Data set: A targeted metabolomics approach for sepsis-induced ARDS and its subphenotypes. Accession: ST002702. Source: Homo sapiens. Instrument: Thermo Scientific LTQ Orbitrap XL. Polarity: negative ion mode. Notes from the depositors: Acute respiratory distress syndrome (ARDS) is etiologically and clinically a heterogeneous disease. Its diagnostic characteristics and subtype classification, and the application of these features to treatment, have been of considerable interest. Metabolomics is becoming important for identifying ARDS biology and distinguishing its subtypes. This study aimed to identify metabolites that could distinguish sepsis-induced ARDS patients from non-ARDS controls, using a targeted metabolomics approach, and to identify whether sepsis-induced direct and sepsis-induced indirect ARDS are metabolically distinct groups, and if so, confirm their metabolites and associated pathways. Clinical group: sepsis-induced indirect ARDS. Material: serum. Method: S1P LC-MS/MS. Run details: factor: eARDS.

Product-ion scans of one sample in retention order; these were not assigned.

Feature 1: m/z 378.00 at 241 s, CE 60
66.05;33
77.30;35
77.31;47
77.32;45
78.96;30
86.44;33
93.53;35
93.54;53
93.56;40
101.55;40
101.58;35
105.78;36
105.80;63
105.82;37
115.46;43
115.48;69
115.50;49
146.13;34
146.16;66
146.19;34
160.96;31
162.95;48
168.99;55
174.96;89
190.91;30
277.14;30
309.17;96
311.17;100
374.18;34
376.22;30
378.24;41

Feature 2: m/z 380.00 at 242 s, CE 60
66.05;53
77.32;64
93.55;71
93.56;60
100.00;50
101.59;52
105.80;98
108.03;48
115.49;100
146.16;95
146.20;62
190.91;46
374.18;64
378.24;80

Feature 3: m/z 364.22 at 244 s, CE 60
66.05;6
77.32;7
77.33;7
78.96;35
93.55;7
105.81;11
115.49;9
115.50;10
115.50;9
115.52;8
146.17;11
158.98;8
160.96;7
214.11;22
263.12;18
277.14;12
281.13;10
297.15;19
307.12;73
307.16;12
309.16;18
349.17;43
364.22;100

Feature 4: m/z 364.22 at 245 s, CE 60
77.32;8
77.32;8
78.96;51
93.56;9
93.57;8
101.56;7
105.81;11
115.50;12
115.52;9
137.07;11
146.18;13
263.12;19
281.13;15
297.15;23
307.12;88
307.16;11
308.12;9
309.16;17
309.17;11
349.17;51
364.22;100

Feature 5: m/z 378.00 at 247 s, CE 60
77.31;15
77.32;16
77.33;17
78.96;19
93.54;16
93.55;17
93.56;15
101.56;15
105.79;16
105.81;25
115.48;18
115.49;16
115.50;26
115.50;17
115.52;18
115.52;16
146.16;17
146.18;26
146.20;15
160.96;25
162.95;47
168.99;21
174.96;83
309.17;74
311.17;100
374.22;16
376.23;21
378.24;33

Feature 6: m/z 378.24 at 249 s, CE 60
66.05;30
77.32;37
93.55;39
100.00;30
101.56;29
105.80;48
108.03;35
115.49;52
115.52;31
146.17;54
162.95;35
311.17;58
374.21;37
378.24;100

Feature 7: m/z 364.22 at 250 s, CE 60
66.05;4
77.32;4
78.96;36
93.54;5
93.55;6
93.56;4
96.97;4
101.56;5
105.81;8
115.48;5
115.50;7
115.52;5
146.18;8
146.21;5
158.98;7
263.12;12
281.13;8
297.15;20
307.12;69
307.16;16
309.16;12
349.17;38
364.22;100

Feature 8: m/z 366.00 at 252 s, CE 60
78.96;44
105.80;6
115.49;5
146.16;6
199.17;5
220.06;5
263.12;12
281.13;9
297.15;20
307.12;100
307.16;22
308.12;9
309.16;9
309.17;7
349.17;62
350.17;6
350.17;5
364.23;87
366.24;41

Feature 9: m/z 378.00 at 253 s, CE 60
66.05;10
77.32;15
78.96;20
93.54;11
93.56;15
101.57;10
105.81;19
115.48;12
115.50;21
115.51;12
146.18;21
160.96;35
162.95;72
168.99;25
174.96;61
265.15;14
308.16;17
309.17;84
310.18;11
311.17;100
374.21;13
376.22;22
378.24;45

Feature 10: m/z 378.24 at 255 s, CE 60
66.05;18
77.31;27
77.31;25
77.33;24
78.96;29
93.54;26
93.56;33
93.57;23
101.57;23
105.79;20
105.81;42
108.03;18
115.48;30
115.50;44
115.52;32
146.15;25
146.18;42
146.21;26
162.95;54
164.95;27
174.96;24
190.93;20
265.15;17
311.17;93
374.22;24
378.24;100

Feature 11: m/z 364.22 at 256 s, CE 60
77.32;4
78.96;37
93.55;4
105.81;5
115.48;4
115.50;5
115.52;4
146.15;3
146.18;5
158.98;6
263.12;10
281.13;5
297.15;20
307.12;69
307.16;8
309.16;8
349.17;44
362.14;3
364.22;100

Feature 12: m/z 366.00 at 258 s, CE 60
78.96;47
93.55;3
105.80;5
115.49;4
115.51;3
146.17;4
263.12;7
281.13;5
297.15;21
307.12;100
307.16;4
308.12;9
308.13;5
309.16;7
309.17;5
349.17;61
350.17;6
364.22;82
366.24;37

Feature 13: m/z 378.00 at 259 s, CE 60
77.31;10
77.32;11
78.96;42
93.54;12
93.55;10
101.56;9
105.80;15
115.47;10
115.49;15
115.50;12
146.16;15
146.19;10
160.96;60
161.96;9
162.95;100
164.95;10
168.99;16
174.96;43
309.17;67
310.18;9
311.17;76
376.22;54
378.24;30

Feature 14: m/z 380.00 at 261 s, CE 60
66.05;8
77.30;11
77.31;12
77.32;10
78.96;19
93.53;9
93.54;14
93.56;11
100.00;8
101.55;12
101.57;9
105.80;19
105.81;10
115.46;13
115.48;19
115.50;12
146.14;12
146.16;20
146.19;11
162.95;40
164.95;11
174.96;10
190.90;9
310.18;12
311.17;100
374.17;12
378.24;49

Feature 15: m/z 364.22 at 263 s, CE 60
66.05;1
78.96;42
93.55;1
96.97;1
100.00;1
105.81;1
115.50;1
115.52;1
146.15;1
146.18;2
158.98;1
190.92;1
263.12;1
297.15;1
364.22;100

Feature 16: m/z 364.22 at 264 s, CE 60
77.32;1
77.33;1
78.96;54
93.55;1
93.56;1
101.56;1
105.81;2
115.47;1
115.49;2
115.51;1
146.18;2
263.12;2
281.13;1
297.15;17
298.16;2
307.12;28
308.12;1
309.16;2
349.17;15
364.22;100

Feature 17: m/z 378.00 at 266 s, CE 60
77.31;3
78.96;12
93.54;4
101.55;3
105.80;5
115.47;4
115.49;5
115.51;4
146.17;6
146.20;3
160.96;8
162.95;15
168.99;8
174.96;20
193.92;3
309.17;100
310.18;14
311.17;55
376.22;10
378.24;22

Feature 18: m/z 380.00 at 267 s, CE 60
66.05;5
77.29;6
77.30;7
77.32;6
78.96;21
93.54;8
93.55;6
101.55;7
101.57;6
105.79;9
115.47;10
115.50;7
146.15;10
162.95;12
174.96;9
310.18;16
311.17;100
312.17;7
374.15;5
378.24;39
380.26;7

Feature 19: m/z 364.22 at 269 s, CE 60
77.31;1
78.96;41
93.55;1
93.55;2
101.58;1
105.80;2
105.80;2
115.49;2
115.49;2
115.50;2
115.51;1
146.16;2
146.17;2
158.98;3
255.23;4
263.12;4
281.13;2
294.18;2
297.15;8
307.12;9
309.16;4
349.17;6
364.22;100

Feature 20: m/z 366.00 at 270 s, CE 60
78.96;58
93.55;2
105.80;2
115.49;2
146.17;2
255.23;2
263.12;4
281.13;3
297.15;9
298.16;2
307.12;65
308.12;6
309.16;4
349.17;39
350.17;4
364.23;55
366.24;100

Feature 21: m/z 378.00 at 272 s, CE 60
77.32;6
77.33;5
78.96;23
93.55;7
101.57;5
105.81;7
115.47;5
115.49;9
115.51;5
146.17;8
160.96;20
162.95;37
168.99;9
174.96;22
191.92;8
193.92;20
309.17;36
310.18;5
311.17;100
376.23;6
378.24;53

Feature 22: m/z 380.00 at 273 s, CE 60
77.32;2
77.33;2
78.96;23
93.56;3
101.59;2
105.81;4
115.47;3
115.50;4
115.52;3
146.17;4
146.20;2
162.95;7
164.95;2
174.96;15
193.92;2
311.17;100
311.20;12
312.17;16
374.21;2
378.24;51
380.26;4

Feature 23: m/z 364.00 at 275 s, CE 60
77.32;3
78.96;29
93.54;3
93.55;4
101.56;3
105.80;5
115.47;4
115.49;5
115.51;4
146.17;5
146.20;3
158.98;4
255.23;13
263.12;8
281.13;5
294.18;6
297.15;13
307.12;100
309.16;7
349.17;64
364.22;78

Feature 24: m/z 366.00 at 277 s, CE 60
77.31;2
78.96;30
93.54;3
105.80;3
115.49;3
146.16;3
255.23;3
263.12;5
281.13;4
297.15;7
307.12;100
308.12;8
308.13;6
309.16;4
349.17;65
350.17;5
364.23;32
366.24;53

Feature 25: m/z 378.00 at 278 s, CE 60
77.30;3
77.31;4
78.96;26
86.44;2
93.53;3
93.54;4
93.55;3
101.57;3
105.80;5
115.46;3
115.49;4
115.51;4
146.16;5
146.19;3
160.96;4
162.95;7
168.99;5
174.96;12
193.92;3
309.17;12
311.17;100
374.17;3
378.24;60

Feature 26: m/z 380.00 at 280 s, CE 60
66.05;2
77.30;3
77.30;3
77.32;3
78.96;27
93.54;4
93.56;3
101.55;3
105.80;4
115.47;3
115.49;5
115.51;3
146.13;3
146.16;5
146.19;3
174.96;11
311.17;100
312.17;12
374.17;3
378.24;50
380.26;10

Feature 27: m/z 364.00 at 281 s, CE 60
77.30;2
78.96;11
93.54;2
101.55;2
105.80;3
115.48;2
115.51;2
146.17;3
146.19;2
158.98;3
255.23;12
263.12;6
281.13;4
294.18;8
295.17;2
297.15;6
307.12;100
309.16;5
349.17;58
364.22;28

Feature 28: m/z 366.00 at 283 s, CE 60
77.31;1
78.96;11
93.54;2
105.80;2
115.49;2
115.51;1
146.16;2
255.23;4
263.12;4
281.13;2
297.15;4
307.12;100
308.12;8
308.13;5
309.16;3
349.17;59
350.17;6
363.22;2
364.22;14
366.24;19

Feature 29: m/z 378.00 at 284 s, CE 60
77.30;6
77.31;6
77.32;6
78.96;23
93.53;5
93.55;7
93.56;6
101.56;5
105.80;9
105.82;5
115.47;6
115.49;10
115.51;7
146.16;9
146.20;5
162.95;6
168.99;14
174.96;33
190.91;5
293.18;7
309.17;27
311.17;100
374.18;5
378.24;60

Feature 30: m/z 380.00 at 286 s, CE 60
66.05;5
77.31;6
77.31;5
77.32;5
78.96;35
93.54;6
105.80;8
105.82;5
108.03;4
115.48;7
115.49;8
115.51;6
146.16;5
146.16;8
146.18;5
174.96;23
293.18;5
311.17;100
312.17;14
374.17;6
378.24;61
380.26;29

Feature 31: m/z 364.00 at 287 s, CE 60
78.96;6
105.80;1
105.80;2
115.50;2
146.17;2
158.98;3
255.23;15
256.24;2
263.12;4
281.13;3
294.18;4
295.23;1
297.15;5
307.12;100
309.16;5
349.17;63
362.24;1
364.22;18

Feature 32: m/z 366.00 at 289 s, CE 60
78.96;6
105.81;1
115.50;1
146.18;1
255.23;4
256.24;2
263.12;3
281.13;2
297.15;3
307.12;100
308.12;8
308.13;5
309.16;2
349.17;55
350.17;6
363.22;1
364.22;9
366.24;10

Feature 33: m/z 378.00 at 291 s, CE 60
77.32;6
78.96;22
93.55;6
93.57;7
100.00;5
101.56;7
104.95;8
105.81;8
115.48;5
115.50;6
115.50;9
115.52;6
115.52;6
146.17;8
162.95;5
168.99;7
174.96;49
309.17;38
310.18;7
311.17;100
376.25;9
378.24;57

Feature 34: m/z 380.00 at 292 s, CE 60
77.30;8
77.31;10
77.32;10
78.96;30
93.54;8
93.55;10
93.56;10
101.56;8
101.59;8
105.80;13
105.82;8
115.47;10
115.49;15
115.51;11
146.15;8
146.17;14
146.20;8
174.96;27
311.17;100
312.17;13
374.19;6
378.24;43
380.26;17

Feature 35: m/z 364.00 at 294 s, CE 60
78.96;4
105.81;2
115.50;1
133.07;1
146.18;1
158.98;3
255.23;17
256.24;3
263.12;4
281.13;3
294.18;1
297.15;4
307.12;100
309.16;3
321.28;1
349.17;62
364.22;11

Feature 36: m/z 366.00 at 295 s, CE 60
78.96;3
93.55;1
105.80;1
115.50;1
146.17;1
255.23;5
256.24;2
263.12;3
281.13;2
297.15;3
307.12;100
308.12;7
309.16;2
349.17;60
350.17;6
363.22;2
364.22;6
366.24;6

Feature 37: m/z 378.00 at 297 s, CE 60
77.30;7
77.31;8
77.32;8
78.96;20
93.53;7
93.55;10
93.56;7
101.56;8
101.59;6
104.95;6
105.81;11
115.47;8
115.49;12
115.51;9
146.14;7
146.16;11
146.19;7
168.99;10
174.96;57
309.17;45
310.18;6
311.17;100
376.25;10
378.24;36

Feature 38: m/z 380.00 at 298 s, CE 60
66.05;6
77.31;8
77.32;8
78.96;15
93.54;7
93.55;8
101.57;6
105.78;7
105.80;12
105.82;7
115.47;9
115.49;12
115.50;6
115.51;9
146.15;7
146.17;11
146.20;7
174.96;47
310.18;6
311.17;100
312.17;11
374.19;6
378.24;35
380.26;14

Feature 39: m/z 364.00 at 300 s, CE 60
77.31;3
78.96;6
93.54;3
101.55;2
105.80;3
115.49;3
146.16;3
146.16;3
158.98;5
255.23;100
256.24;16
263.12;6
281.13;5
297.15;6
307.12;82
309.16;6
349.17;49
364.22;23

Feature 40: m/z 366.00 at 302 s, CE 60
78.96;3
105.79;1
115.49;1
133.07;1
146.15;1
255.23;15
256.24;4
263.12;2
281.13;1
297.15;3
307.12;100
308.12;6
308.13;3
309.16;2
349.17;57
350.17;5
363.22;6
363.30;2
364.22;5
366.24;4
